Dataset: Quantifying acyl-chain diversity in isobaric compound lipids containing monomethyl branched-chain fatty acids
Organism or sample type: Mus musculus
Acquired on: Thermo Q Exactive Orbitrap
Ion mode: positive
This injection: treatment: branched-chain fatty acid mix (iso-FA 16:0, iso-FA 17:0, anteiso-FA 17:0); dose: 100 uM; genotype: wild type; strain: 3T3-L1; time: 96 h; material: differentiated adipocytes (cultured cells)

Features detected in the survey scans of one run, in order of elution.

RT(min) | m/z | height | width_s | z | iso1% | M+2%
1.08 | 634.452 | 6.8e5 | 3 | 1 | 32 | -
1.08 | 853.726 | 6.7e5 | 4 | 1 | 57 | -
1.08 | 593.598 | 6.2e5 | 3 | 1 | 32 | -
1.08 | 888.801 | 5.9e5 | 3 | 1 | 69 | -
1.08 | 808.585 | 5.9e5 | 3 | 1 | 45 | -
1.08 | 782.722 | 5.8e5 | 3 | 1 | 45 | -
1.08 | 678.479 | 5.5e5 | 3 | 1 | 47 | -
1.08 | 790.692 | 5.3e5 | 3 | 1 | 67 | -
1.08 | 780.553 | 5.3e5 | 3 | 1 | 46 | -
1.08 | 546.400 | 5.2e5 | 3 | 1 | 40 | -
1.08 | 577.519 | 5.1e5 | 3 | 1 | 37 | -
1.08 | 766.533 | 4.9e5 | 3 | 1 | 36 | -
1.08 | 855.739 | 4.9e5 | 4 | 1 | 66 | 20
1.08 | 722.505 | 4.8e5 | 3 | 1 | 40 | -
1.08 | 768.553 | 4.7e5 | 3 | 1 | 53 | -
1.08 | 768.706 | 4.6e5 | 3 | 1 | 51 | -
1.08 | 638.656 | 4.6e5 | 3 | 1 | 37 | -
1.08 | 764.676 | 4.5e5 | 3 | 1 | 60 | -
1.08 | 796.584 | 4.4e5 | 3 | 1 | 58 | -
1.08 | 813.690 | 4.4e5 | 3 | 1 | 46 | -
1.08 | 704.524 | 4.3e5 | 3 | 1 | 36 | -
1.08 | 844.739 | 4.3e5 | 3 | 1 | 72 | -
1.08 | 502.373 | 4.3e5 | 3 | 1 | 34 | -
1.08 | 812.615 | 4.2e5 | 3 | - | - | -
1.08 | 756.554 | 4.2e5 | 3 | 1 | 46 | -
1.08 | 754.536 | 4.1e5 | 3 | 1 | 49 | -
1.08 | 551.504 | 4.1e5 | 3 | 1 | 28 | -
1.08 | 778.692 | 4.1e5 | 3 | 1 | 58 | -
1.08 | 843.682 | 4.0e5 | 4 | 1 | 51 | -
1.08 | 547.472 | 4.0e5 | 3 | 1 | 37 | -
1.08 | 799.677 | 3.9e5 | 3 | 1 | 39 | -
1.08 | 841.668 | 3.9e5 | 4 | 1 | 56 | -
1.08 | 575.503 | 3.8e5 | 3 | 1 | 39 | -
1.08 | 872.770 | 3.7e5 | 4 | 1 | 79 | -
1.08 | 654.567 | 3.6e5 | 3 | 1 | 38 | -
1.08 | 823.680 | 3.6e5 | 3 | 1 | 48 | -
1.08 | 798.600 | 3.4e5 | 3 | - | - | -
1.08 | 839.710 | 3.3e5 | 3 | 1 | 61 | -
1.08 | 770.568 | 3.3e5 | 3 | 1 | 40 | -
1.08 | 666.687 | 3.3e5 | 3 | 1 | 51 | -
1.08 | 738.660 | 3.2e5 | 3 | 1 | 49 | -
1.08 | 682.598 | 3.1e5 | 3 | 1 | 54 | -
1.08 | 804.707 | 3.1e5 | 3 | 1 | 68 | -
1.08 | 752.676 | 3.0e5 | 3 | 1 | 49 | -
1.16 | 730.538 | 4.7e5 | 2 | 1 | 45 | -
1.16 | 703.574 | 3.3e5 | 2 | - | - | -
1.17 | 792.707 | 2.8e6 | 1 | 1 | 53 | -
1.17 | 806.723 | 2.3e6 | 1 | 1 | 55 | -
1.17 | 796.737 | 2.0e6 | 1 | 1 | 49 | 14
1.17 | 832.739 | 1.2e6 | 1 | 1 | 55 | -
1.17 | 520.508 | 9.8e5 | 1 | 1 | 36 | -
1.17 | 780.707 | 9.6e5 | 1 | 1 | 54 | -
1.17 | 766.691 | 9.5e5 | 1 | - | - | -
1.17 | 811.757 | 8.5e5 | 1 | 1 | 28 | -
1.17 | 565.566 | 7.9e5 | 1 | 1 | 45 | -
1.17 | 788.616 | 6.7e5 | 2 | - | - | -
1.17 | 790.692 | 6.4e5 | 1 | 1 | 46 | -
1.17 | 537.536 | 6.3e5 | 1 | 1 | 46 | -
1.17 | 782.722 | 5.9e5 | 1 | 1 | 48 | -
1.17 | 872.769 | 5.6e5 | 1 | - | - | -
1.17 | 764.676 | 4.9e5 | 1 | 1 | 61 | -
1.17 | 768.706 | 4.8e5 | 1 | - | - | -
1.17 | 844.739 | 4.7e5 | 1 | - | - | -
1.17 | 759.573 | 4.7e5 | 2 | - | - | -
1.17 | 778.692 | 4.6e5 | 1 | 1 | 52 | -
1.17 | 593.598 | 3.8e5 | 2 | 1 | 39 | -
1.17 | 738.660 | 3.4e5 | 1 | - | - | -
1.17 | 804.707 | 3.3e5 | 1 | 1 | 61 | -
1.17 | 782.569 | 3.2e5 | 3 | - | - | -
1.28 | 822.754 | 3.6e6 | 2 | 1 | 53 | -
1.28 | 848.770 | 3.4e6 | 2 | 1 | 56 | -
1.28 | 850.784 | 3.1e6 | 2 | - | - | -
1.28 | 820.739 | 2.9e6 | 2 | 1 | 58 | -
1.28 | 836.770 | 1.6e6 | 2 | 1 | 52 | -
1.28 | 846.755 | 1.3e6 | 2 | 1 | 58 | -
1.28 | 834.755 | 1.2e6 | 2 | 1 | 57 | -
1.28 | 794.723 | 1.1e6 | 2 | 1 | 54 | -
1.28 | 808.739 | 1.1e6 | 2 | 1 | 51 | -
1.28 | 862.785 | 1.1e6 | 3 | 1 | 59 | -
1.28 | 818.723 | 1.0e6 | 2 | 1 | 51 | -
1.28 | 874.786 | 9.0e5 | 3 | - | - | -
1.28 | 792.707 | 7.0e5 | 2 | 1 | 48 | -
1.28 | 806.724 | 5.8e5 | 2 | 1 | 60 | -
1.28 | 810.753 | 5.7e5 | 2 | 1 | 51 | 14
1.28 | 796.738 | 5.3e5 | 3 | 1 | 52 | 17
1.28 | 860.770 | 3.7e5 | 3 | 1 | 64 | -
1.28 | 832.739 | 3.2e5 | 2 | 1 | 53 | -
1.30 | 746.570 | 2.2e6 | 1 | 1 | 43 | 14
1.30 | 758.570 | 1.8e6 | 1 | 1 | 47 | -
1.30 | 788.616 | 1.1e6 | 1 | 1 | 45 | 11
1.30 | 774.600 | 1.1e6 | 1 | 1 | 51 | 12
1.30 | 718.539 | 9.5e5 | 1 | 1 | 43 | -
1.30 | 730.539 | 9.5e5 | 1 | 1 | 46 | -
1.30 | 786.601 | 9.0e5 | 1 | 1 | 48 | -
1.30 | 782.568 | 6.7e5 | 1 | 1 | 50 | -
1.30 | 720.553 | 6.1e5 | 1 | 1 | 42 | -
1.30 | 703.575 | 6.0e5 | 1 | 1 | 35 | -
1.30 | 706.538 | 4.9e5 | 1 | 1 | 39 | -
1.30 | 744.555 | 4.6e5 | 1 | 1 | 42 | -
1.30 | 772.585 | 4.1e5 | 2 | 1 | 46 | -
